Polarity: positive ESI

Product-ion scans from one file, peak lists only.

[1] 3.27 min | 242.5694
165.091 | 9; 214.067 | 4; 222.056 | 100; 223.055 | 4
224.053 | 2; 224.076 | 11; 230.042 | 11; 231.043 | 2

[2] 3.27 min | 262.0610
165.091 | 9; 214.067 | 4; 222.056 | 100; 223.055 | 4
224.053 | 2; 224.076 | 11; 230.042 | 11; 231.043 | 2
253.074 | 4; 262.061 | 25

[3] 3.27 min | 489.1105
222.056 | 35; 261.063 | 68; 262.061 | 9; 300.070 | 6
335.012 | 4; 338.051 | 4; 344.171 | 64; 345.174 | 12
346.117 | 18; 349.126 | 100; 350.129 | 18; 372.202 | 5
385.124 | 12; 393.111 | 4; 411.096 | 8; 458.069 | 32
459.075 | 12; 489.110 | 10

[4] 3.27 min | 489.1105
92.030 | 16; 219.018 | 49; 237.028 | 78; 383.100 | 22
411.096 | 100

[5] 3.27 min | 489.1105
219.018 | 37; 237.028 | 85; 383.101 | 23; 411.096 | 100

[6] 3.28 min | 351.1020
176.009 | 23; 219.972 | 8; 240.987 | 29; 256.960 | 16
273.962 | 9; 277.170 | 11; 295.180 | 100; 296.184 | 20
301.957 | 25; 307.180 | 7; 309.159 | 31; 313.191 | 7
315.206 | 77; 316.210 | 16; 319.001 | 14; 323.175 | 15
325.191 | 18; 341.186 | 27

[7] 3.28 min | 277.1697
277.170 | 100

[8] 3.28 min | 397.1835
203.053 | 4; 397.183 | 100

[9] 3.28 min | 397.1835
203.052 | 6; 397.183 | 100

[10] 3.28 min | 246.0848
195.138 | 67; 196.141 | 9; 209.154 | 5; 213.149 | 25
246.085 | 100

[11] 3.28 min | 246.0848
79.022 | 100; 84.960 | 5; 167.954 | 5; 180.984 | 5
181.987 | 6; 185.964 | 28

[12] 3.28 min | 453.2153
453.216 | 100

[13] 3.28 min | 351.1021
332.608 | 9; 345.170 | 15; 346.172 | 3; 351.102 | 100

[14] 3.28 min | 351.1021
71.050 | 88; 85.029 | 100; 92.025 | 33; 129.054 | 48
224.061 | 38; 272.948 | 36

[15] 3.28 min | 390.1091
221.117 | 4; 345.170 | 15; 346.172 | 3; 351.102 | 100
352.103 | 16; 353.098 | 3; 371.072 | 4; 390.109 | 31

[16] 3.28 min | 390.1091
71.050 | 92; 79.022 | 33; 85.029 | 100; 92.028 | 46
129.055 | 31; 194.060 | 29; 224.061 | 61; 312.095 | 38
387.111 | 38

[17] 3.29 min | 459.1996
137.060 | 100

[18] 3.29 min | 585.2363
137.059 | 100

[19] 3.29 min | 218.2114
218.211 | 100

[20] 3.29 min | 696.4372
696.437 | 100

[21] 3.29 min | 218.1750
218.175 | 100

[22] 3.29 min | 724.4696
218.212 | 92; 696.438 | 100; 724.470 | 66

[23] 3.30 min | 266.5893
227.582 | 23; 248.096 | 30; 266.589 | 100

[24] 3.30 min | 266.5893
79.022 | 100; 144.947 | 9; 165.007 | 11

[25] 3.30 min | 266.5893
62.019 | 16; 64.015 | 16; 79.022 | 100; 144.948 | 18

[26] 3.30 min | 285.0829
79.022 | 100; 92.028 | 4; 116.005 | 29; 125.011 | 7
134.979 | 5; 137.002 | 8; 146.007 | 20; 152.990 | 4
185.075 | 9; 212.993 | 6; 215.075 | 4; 216.074 | 4
224.082 | 6; 277.112 | 5

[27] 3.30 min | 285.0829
79.022 | 100; 116.005 | 25; 146.008 | 15

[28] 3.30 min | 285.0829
79.022 | 100; 116.005 | 20; 146.007 | 13

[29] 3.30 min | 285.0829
79.022 | 100; 92.026 | 23; 116.005 | 15

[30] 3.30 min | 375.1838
248.096 | 8; 279.159 | 34; 280.163 | 6; 285.083 | 100
286.081 | 15; 287.080 | 3; 297.170 | 46; 298.173 | 8
301.164 | 3; 324.090 | 7; 338.197 | 5; 342.228 | 7
350.197 | 13; 351.200 | 3; 375.184 | 54

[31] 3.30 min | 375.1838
63.998 | 3; 79.022 | 100; 282.000 | 2

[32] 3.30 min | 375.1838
79.022 | 100

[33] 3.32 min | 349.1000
255.120 | 48; 312.112 | 14; 349.100 | 100

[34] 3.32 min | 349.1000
210.951 | 20; 243.090 | 83; 245.107 | 25; 261.101 | 56
271.085 | 20; 289.096 | 100

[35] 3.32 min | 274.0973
274.097 | 100

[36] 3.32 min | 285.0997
269.174 | 16; 285.100 | 100

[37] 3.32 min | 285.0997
69.070 | 100; 79.022 | 25; 92.029 | 35; 216.101 | 33
219.018 | 23; 237.028 | 29; 246.101 | 31; 279.038 | 72

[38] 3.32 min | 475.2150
92.029 | 81; 475.214 | 100

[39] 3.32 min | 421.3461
176.008 | 73; 177.006 | 14; 191.977 | 16; 204.000 | 23
219.010 | 21; 219.972 | 25; 223.943 | 17; 236.975 | 13
240.987 | 100; 242.983 | 10; 247.005 | 14; 256.959 | 51
264.970 | 11; 273.962 | 32; 275.958 | 10; 282.014 | 13
301.957 | 94; 319.001 | 46

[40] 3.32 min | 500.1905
329.222 | 100; 330.225 | 21; 369.039 | 8; 370.040 | 2
440.269 | 10; 441.272 | 3; 465.081 | 63; 466.084 | 17
500.191 | 43

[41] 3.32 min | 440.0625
229.057 | 67; 230.054 | 8; 272.065 | 10; 301.078 | 88
302.081 | 11; 317.051 | 46; 318.054 | 6; 319.049 | 4
342.105 | 76; 343.108 | 15; 344.099 | 4; 362.049 | 22
379.092 | 100; 380.096 | 15; 381.086 | 8; 407.174 | 19
438.066 | 4; 440.063 | 61

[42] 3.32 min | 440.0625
55.935 | 22; 72.938 | 14; 90.948 | 13; 210.034 | 13
212.049 | 26; 240.044 | 35; 245.048 | 14; 272.052 | 100
274.032 | 54; 362.047 | 19

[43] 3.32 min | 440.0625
55.935 | 21; 92.027 | 36; 272.053 | 100; 274.033 | 27

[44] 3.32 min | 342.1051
167.107 | 46; 190.050 | 63; 192.069 | 7; 207.100 | 44
229.057 | 76; 230.055 | 10; 243.098 | 34; 263.132 | 50
272.053 | 8; 272.065 | 11; 282.105 | 15; 301.078 | 100
302.081 | 13; 305.118 | 9; 317.051 | 52; 318.054 | 7
319.089 | 13; 342.105 | 85

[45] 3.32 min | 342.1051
56.965 | 17; 115.007 | 8; 189.043 | 7; 197.085 | 19
215.095 | 48; 223.064 | 12; 241.075 | 100; 259.085 | 79
275.098 | 19; 301.078 | 87; 319.089 | 27

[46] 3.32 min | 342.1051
56.966 | 24; 79.022 | 60; 115.007 | 8; 163.039 | 29
197.085 | 18; 215.096 | 46; 223.065 | 14; 239.023 | 9
241.075 | 91; 259.086 | 100; 275.100 | 13; 301.079 | 91
319.088 | 31

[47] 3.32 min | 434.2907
92.026 | 4; 104.107 | 84; 434.290 | 100

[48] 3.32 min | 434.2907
92.029 | 4; 104.107 | 76; 434.291 | 100

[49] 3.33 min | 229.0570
210.563 | 27; 229.057 | 100

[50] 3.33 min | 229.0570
56.965 | 4; 61.011 | 3; 63.998 | 4; 71.050 | 18
79.022 | 100; 80.025 | 2; 116.005 | 6; 150.951 | 3
168.962 | 3; 189.043 | 3; 197.085 | 4; 215.095 | 10
223.064 | 2

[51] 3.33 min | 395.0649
296.146 | 16; 393.069 | 6; 395.065 | 100

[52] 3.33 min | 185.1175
185.117 | 100

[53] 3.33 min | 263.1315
167.107 | 58; 168.110 | 7; 190.050 | 80; 191.047 | 8
192.069 | 9; 195.065 | 9; 207.100 | 57; 208.103 | 6
229.057 | 100; 230.055 | 13; 231.053 | 3; 243.098 | 43
263.132 | 63

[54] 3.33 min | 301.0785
229.057 | 76; 230.054 | 9; 231.053 | 2; 272.065 | 11
301.078 | 100

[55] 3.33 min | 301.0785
56.966 | 30; 61.011 | 14; 62.019 | 77; 84.960 | 11
92.027 | 20; 151.959 | 12; 179.954 | 14; 180.984 | 20
215.096 | 51; 223.065 | 12; 223.944 | 76; 241.075 | 100
241.954 | 20; 259.086 | 84; 275.099 | 12; 301.079 | 39

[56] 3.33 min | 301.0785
56.966 | 23; 62.019 | 76; 92.029 | 31; 180.985 | 28
197.086 | 18; 215.096 | 34; 222.911 | 18; 223.944 | 100
241.075 | 71; 259.085 | 81; 301.077 | 38

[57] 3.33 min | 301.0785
56.966 | 15; 62.019 | 27; 180.984 | 25; 197.085 | 20
215.095 | 45; 223.944 | 52; 241.074 | 100; 259.085 | 86
275.098 | 19; 301.078 | 45

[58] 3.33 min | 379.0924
229.057 | 67; 230.054 | 8; 231.053 | 2; 272.065 | 10
301.078 | 88; 302.081 | 11; 303.074 | 3; 315.055 | 3
317.051 | 46; 318.054 | 6; 319.049 | 4; 342.105 | 76
343.108 | 15; 344.099 | 4; 379.092 | 100

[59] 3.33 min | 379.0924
56.966 | 14; 92.030 | 6; 115.007 | 5; 189.044 | 9
197.085 | 22; 207.054 | 9; 215.095 | 50; 223.064 | 6
241.075 | 77; 259.085 | 77; 275.098 | 17; 301.078 | 100
319.088 | 43

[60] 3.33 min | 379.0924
56.966 | 19; 197.085 | 21; 215.096 | 57; 223.064 | 8
241.075 | 76; 259.085 | 88; 275.099 | 25; 301.078 | 100
319.088 | 46
